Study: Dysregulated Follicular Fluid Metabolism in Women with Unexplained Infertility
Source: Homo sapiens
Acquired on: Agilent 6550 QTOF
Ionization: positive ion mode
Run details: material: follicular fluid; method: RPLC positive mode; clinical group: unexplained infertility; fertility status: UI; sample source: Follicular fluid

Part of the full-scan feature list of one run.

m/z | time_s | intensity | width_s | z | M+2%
148.039 | 11 | 7.9e2 | 7 | - | -
197.078 | 11 | 3.9e2 | 7 | - | -
147.114 | 13 | 5.2e2 | 7 | - | -
223.093 | 13 | 4.6e2 | 7 | - | -
134.886 | 13 | 4.3e2 | 13 | - | -
125.106 | 14 | 6.1e2 | 13 | - | -
101.019 | 14 | 4.9e2 | 51 | - | -
163.111 | 14 | 4.6e2 | 16 | - | -
150.090 | 14 | 2.9e2 | 7 | - | -
161.094 | 15 | 4.2e2 | 9 | - | -
185.116 | 15 | 3.1e2 | 8 | - | -
127.556 | 16 | 7.6e2 | 13 | - | -
153.054 | 16 | 5.1e2 | 6 | - | -
258.815 | 16 | 2.8e2 | 8 | - | -
173.057 | 18 | 5.0e2 | 8 | - | -
374.978 | 18 | 3.6e2 | 11 | - | -
133.043 | 18 | 2.8e2 | 9 | - | -
127.037 | 19 | 1.0e3 | 8 | - | -
166.050 | 19 | 4.1e2 | 9 | - | -
476.618 | 19 | 3.8e2 | 24 | - | -
191.104 | 19 | 3.6e2 | 10 | - | -
182.016 | 20 | 4.4e2 | 18 | - | -
151.046 | 20 | 3.9e2 | 8 | - | -
191.081 | 20 | 3.9e2 | 28 | - | -
418.659 | 20 | 2.8e2 | 17 | - | -
164.052 | 21 | 5.8e2 | 10 | - | -
133.065 | 21 | 4.9e2 | 41 | - | -
128.106 | 21 | 4.6e2 | 43 | - | -
181.062 | 21 | 4.2e2 | 15 | - | -
129.102 | 21 | 3.8e2 | 11 | - | -
148.096 | 21 | 3.5e2 | 18 | - | -
136.994 | 21 | 3.3e2 | 8 | - | -
169.049 | 21 | 3.1e2 | 13 | - | -
189.991 | 22 | 5.4e2 | 46 | - | -
155.105 | 23 | 6.5e2 | 33 | - | -
147.115 | 23 | 2.7e2 | 6 | - | -
147.053 | 24 | 1.1e3 | 27 | - | -
364.721 | 24 | 4.1e2 | 15 | - | -
189.070 | 24 | 3.9e2 | 7 | - | -
143.072 | 24 | 3.6e2 | 9 | - | -
